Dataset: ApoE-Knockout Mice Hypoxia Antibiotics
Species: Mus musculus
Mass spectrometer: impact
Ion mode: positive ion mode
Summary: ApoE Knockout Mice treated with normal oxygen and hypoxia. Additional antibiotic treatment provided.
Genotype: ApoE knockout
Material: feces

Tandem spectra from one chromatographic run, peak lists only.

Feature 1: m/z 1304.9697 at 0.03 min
mz,intensity
683.959,11
684.950,6
685.955,8
701.960,100
702.965,20
703.961,27
704.959,10
711.954,11
724.979,6
1304.954,19

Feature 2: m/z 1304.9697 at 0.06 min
mz,intensity
683.882,8
683.950,22
685.957,13
701.962,100
702.964,17
703.958,60
704.955,8
711.958,14
713.947,11
1304.967,20

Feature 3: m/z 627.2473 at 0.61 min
mz,intensity
121.027,36
138.054,43
167.032,35
189.086,26
197.044,30
204.086,66
232.079,24
274.091,100
292.103,31
624.036,33

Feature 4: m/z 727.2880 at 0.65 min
mz,intensity
121.028,15
167.034,27
179.033,14
197.045,29
204.087,27
274.092,100
275.095,19
292.102,21
300.119,30
506.243,23

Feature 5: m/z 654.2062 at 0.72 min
mz,intensity
121.027,28
167.036,30
189.086,33
197.044,36
274.091,100
292.101,49
298.043,31
316.059,52
420.055,43
563.157,53

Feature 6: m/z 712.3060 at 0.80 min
mz,intensity
167.034,57
179.034,19
197.043,36
214.071,18
232.080,17
274.091,100
292.103,42
476.279,62
679.361,79
680.361,31

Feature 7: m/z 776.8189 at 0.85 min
mz,intensity
126.054,24
138.054,34
167.033,45
186.076,32
197.043,35
204.088,24
274.092,100
292.102,40
417.191,22
605.310,35

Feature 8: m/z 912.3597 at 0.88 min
mz,intensity
167.034,27
197.045,24
204.087,32
274.091,100
275.092,17
292.102,28
642.275,15
660.287,24
876.394,36
877.389,13

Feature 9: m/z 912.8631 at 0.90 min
mz,intensity
167.034,16
204.086,17
217.118,13
274.091,100
275.094,16
292.102,30
642.271,16
660.281,30
876.395,32
877.390,17

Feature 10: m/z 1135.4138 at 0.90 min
mz,intensity
126.055,17
138.054,35
168.064,28
204.087,100
256.081,23
274.092,84
292.102,53
366.140,72
367.140,24
657.229,24

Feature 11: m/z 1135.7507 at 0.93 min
mz,intensity
138.056,20
168.065,50
186.077,20
204.086,93
227.099,19
274.092,100
292.102,49
366.135,48
367.140,25
657.232,21

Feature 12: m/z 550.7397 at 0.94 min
mz,intensity
121.026,22
167.034,20
185.096,20
186.085,23
196.064,25
215.139,100
216.142,20
232.078,19
274.091,53
444.243,28

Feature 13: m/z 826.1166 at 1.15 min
mz,intensity
188.072,46
189.072,6
205.098,16
274.945,5
366.129,5
407.158,7
540.007,10
621.920,9
622.030,100
623.036,12

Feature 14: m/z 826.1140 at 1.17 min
mz,intensity
146.059,6
188.071,30
189.074,11
205.099,10
285.035,5
540.003,6
621.920,5
622.029,100
622.990,6
623.032,19

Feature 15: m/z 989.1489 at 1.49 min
mz,intensity
151.086,14
174.060,10
175.086,10
191.084,14
209.094,9
307.109,45
324.137,100
325.140,14
368.129,32
369.132,12

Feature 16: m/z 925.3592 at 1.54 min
mz,intensity
160.039,27
175.085,21
204.087,51
274.094,46
292.101,24
307.108,31
324.137,100
368.124,27
495.180,21
534.274,35

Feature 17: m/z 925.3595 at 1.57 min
mz,intensity
175.086,16
204.086,33
274.092,54
307.110,33
324.137,100
325.137,17
368.125,36
495.180,18
534.275,54
535.276,20

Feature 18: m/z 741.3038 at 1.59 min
mz,intensity
167.034,39
172.061,15
186.076,21
197.044,24
201.125,16
204.088,22
229.119,20
274.092,100
292.102,23
534.277,39

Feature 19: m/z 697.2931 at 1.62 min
mz,intensity
126.053,19
167.034,42
186.076,29
197.043,44
204.089,32
228.134,22
256.081,29
274.091,100
292.101,28
446.260,25

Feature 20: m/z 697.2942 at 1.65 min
mz,intensity
121.027,33
167.033,41
186.076,27
197.043,38
204.087,33
274.092,100
275.095,27
292.100,27
446.261,19
449.203,20

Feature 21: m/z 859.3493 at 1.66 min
mz,intensity
126.055,21
138.055,43
163.061,28
168.065,25
186.076,28
204.086,100
366.140,16
368.194,15
386.205,20
704.351,31

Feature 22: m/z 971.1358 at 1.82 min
mz,intensity
106.065,23
160.043,12
174.055,16
192.047,16
350.116,30
351.118,5
622.028,100
623.030,13

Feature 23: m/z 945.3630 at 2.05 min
mz,intensity
160.043,100
161.045,7
191.081,14
337.251,6
350.116,47
351.118,8
462.266,31
463.268,9
480.275,11
498.286,8

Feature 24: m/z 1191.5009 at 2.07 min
mz,intensity
337.252,14
462.267,96
463.270,34
480.277,100
481.279,31
498.286,71
499.290,20
516.297,16
1013.575,12
1031.588,15

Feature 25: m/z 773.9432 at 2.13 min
mz,intensity
126.022,51
319.242,7
337.252,25
355.262,21
462.266,53
463.268,14
480.277,100
481.279,28
482.275,9
498.287,9

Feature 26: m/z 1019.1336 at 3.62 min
mz,intensity
104.107,58
184.073,53
478.327,11
496.339,100
497.343,26
518.320,6
519.323,9
550.257,11
653.357,13
1019.131,19

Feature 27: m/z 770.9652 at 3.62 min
mz,intensity
104.107,63
184.073,100
185.077,8
478.330,17
479.332,8
496.339,74
497.343,19
550.258,22
551.259,8
653.360,9

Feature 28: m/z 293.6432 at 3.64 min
mz,intensity
104.107,26
170.913,27
184.075,46
196.929,41
214.941,100
232.951,21
237.992,67
252.955,24
256.003,92
274.013,41

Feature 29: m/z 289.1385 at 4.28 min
mz,intensity
170.913,61
180.081,100
181.084,32
188.924,60
195.946,76
198.114,80
206.936,31
213.955,73
226.942,41
244.951,42

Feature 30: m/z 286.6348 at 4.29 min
mz,intensity
180.081,100
182.091,26
183.106,43
188.925,57
195.947,26
198.114,54
206.933,23
213.956,48
226.938,30
268.297,54

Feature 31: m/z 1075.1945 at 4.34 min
mz,intensity
104.107,97
184.073,68
487.280,19
506.356,16
524.370,100
525.374,43
546.352,38
547.355,40
548.357,19
1075.192,18

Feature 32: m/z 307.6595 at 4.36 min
mz,intensity
170.914,17
178.917,19
196.931,30
214.940,49
237.991,30
252.954,15
254.006,13
256.003,100
270.968,14
274.015,25

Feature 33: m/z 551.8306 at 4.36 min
mz,intensity
104.106,14
125.000,10
184.074,100
185.077,21
186.075,4
506.355,14
507.359,5
522.269,6
523.270,5
524.371,6

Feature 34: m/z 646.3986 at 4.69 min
mz,intensity
199.020,16
469.364,100
470.366,32
471.370,7
646.399,6

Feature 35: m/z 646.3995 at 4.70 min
mz,intensity
199.022,21
469.364,100
470.368,32
471.373,8
627.383,4
646.398,7

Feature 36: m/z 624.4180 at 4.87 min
mz,intensity
165.091,54
166.095,6
475.994,4
477.988,7
540.005,14
558.018,5
622.028,100

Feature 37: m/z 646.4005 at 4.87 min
mz,intensity
138.054,11
184.074,28
199.021,14
300.284,8
460.294,8
469.365,100
470.362,23
471.374,12
622.025,7
646.405,11

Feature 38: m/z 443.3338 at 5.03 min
mz,intensity
120.082,3
146.107,3
165.091,4
176.993,10
229.185,3
261.134,4
277.106,3
344.030,3
355.195,3
443.332,100

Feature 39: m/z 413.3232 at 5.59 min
mz,intensity
86.095,7
95.090,9
163.157,8
252.957,10
255.999,11
306.379,9
333.148,7
335.164,10
394.778,8
413.322,100

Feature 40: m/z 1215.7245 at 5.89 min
mz,intensity
126.056,9
184.074,8
186.076,32
187.077,11
204.086,76
205.088,11
366.138,100
367.142,27
723.491,8
782.565,12

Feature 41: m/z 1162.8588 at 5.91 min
mz,intensity
146.982,32
184.072,44
599.501,19
600.511,15
723.489,40
724.495,17
780.554,12
782.565,100
783.571,59
784.573,13

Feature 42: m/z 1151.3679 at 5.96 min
mz,intensity
124.999,8
146.981,10
184.074,100
185.077,9
723.491,13
756.521,8
760.583,17
761.587,11
782.565,39
783.566,28

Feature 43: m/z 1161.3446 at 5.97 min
mz,intensity
146.983,34
184.075,63
577.522,28
599.500,39
723.496,36
724.496,26
760.585,17
782.570,100
783.572,36
784.565,24

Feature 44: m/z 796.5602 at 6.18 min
mz,intensity
86.094,9
146.981,26
184.073,100
185.079,7
591.538,8
613.478,15
614.488,7
723.498,6
737.473,7
794.575,6

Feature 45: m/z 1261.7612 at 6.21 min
mz,intensity
126.056,5
138.056,8
168.065,8
186.076,39
187.078,5
204.087,67
205.087,7
366.138,100
367.141,21
572.526,8

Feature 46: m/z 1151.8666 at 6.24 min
mz,intensity
146.982,17
184.073,100
185.076,15
198.089,18
599.502,12
723.486,21
724.489,13
761.587,18
782.572,39
783.565,25

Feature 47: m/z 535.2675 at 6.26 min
mz,intensity
224.236,12
236.237,69
237.241,17
254.249,24
262.251,11
264.266,41
265.268,13
414.259,11
509.281,13
535.267,100

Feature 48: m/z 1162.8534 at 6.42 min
mz,intensity
146.981,23
184.073,71
599.503,18
600.504,15
723.491,28
760.576,14
780.553,12
782.564,100
783.569,46
784.571,13

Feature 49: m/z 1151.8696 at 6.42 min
mz,intensity
146.981,14
184.073,100
577.515,7
599.503,12
723.494,13
760.586,21
761.591,11
762.591,6
782.563,30
783.565,16

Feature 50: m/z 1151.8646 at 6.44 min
mz,intensity
146.981,13
184.074,100
723.491,11
724.499,12
758.556,6
760.583,21
761.591,9
782.565,26
783.567,24
784.567,7

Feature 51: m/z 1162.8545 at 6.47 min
mz,intensity
146.981,26
184.073,44
599.500,26
600.517,14
723.496,30
724.492,22
760.583,15
782.567,100
783.570,63
784.571,16

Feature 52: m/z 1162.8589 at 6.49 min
mz,intensity
86.096,14
146.982,45
184.073,68
599.495,29
723.494,44
724.495,21
782.566,100
783.569,57
784.576,27
786.609,16

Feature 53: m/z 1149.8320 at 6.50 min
mz,intensity
146.982,13
184.073,100
599.499,5
723.499,14
724.500,6
756.548,7
760.584,21
761.585,6
782.565,32
783.569,17

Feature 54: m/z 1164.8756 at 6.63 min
mz,intensity
146.983,38
184.074,92
185.073,13
577.519,17
599.504,28
723.492,28
724.498,20
782.571,100
783.569,79
784.574,17

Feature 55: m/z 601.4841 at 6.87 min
mz,intensity
197.011,40
198.989,26
213.006,58
217.005,30
229.000,43
232.997,57
247.012,100
248.013,32
249.009,25
601.485,58

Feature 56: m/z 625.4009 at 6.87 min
mz,intensity
149.048,9
167.057,11
168.055,9
211.026,9
299.060,11
393.967,6
540.005,13
558.015,8
622.029,100
623.031,37

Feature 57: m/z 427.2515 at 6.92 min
mz,intensity
179.003,39
194.996,39
197.011,70
213.006,47
217.003,32
228.999,48
231.016,42
232.996,100
247.009,99
427.250,62

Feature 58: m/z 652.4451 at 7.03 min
mz,intensity
178.123,5
184.074,7
218.154,78
219.158,17
435.298,100
436.303,30
437.305,6

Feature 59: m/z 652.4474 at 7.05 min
mz,intensity
93.072,5
125.068,5
176.105,5
178.125,4
184.070,8
218.155,100
219.157,18
308.299,6
435.300,81
436.303,25

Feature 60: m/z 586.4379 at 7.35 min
mz,intensity
324.202,9
362.189,21
418.250,44
419.255,18
474.311,100
475.314,29
476.316,10
530.374,38
531.372,12
586.442,11
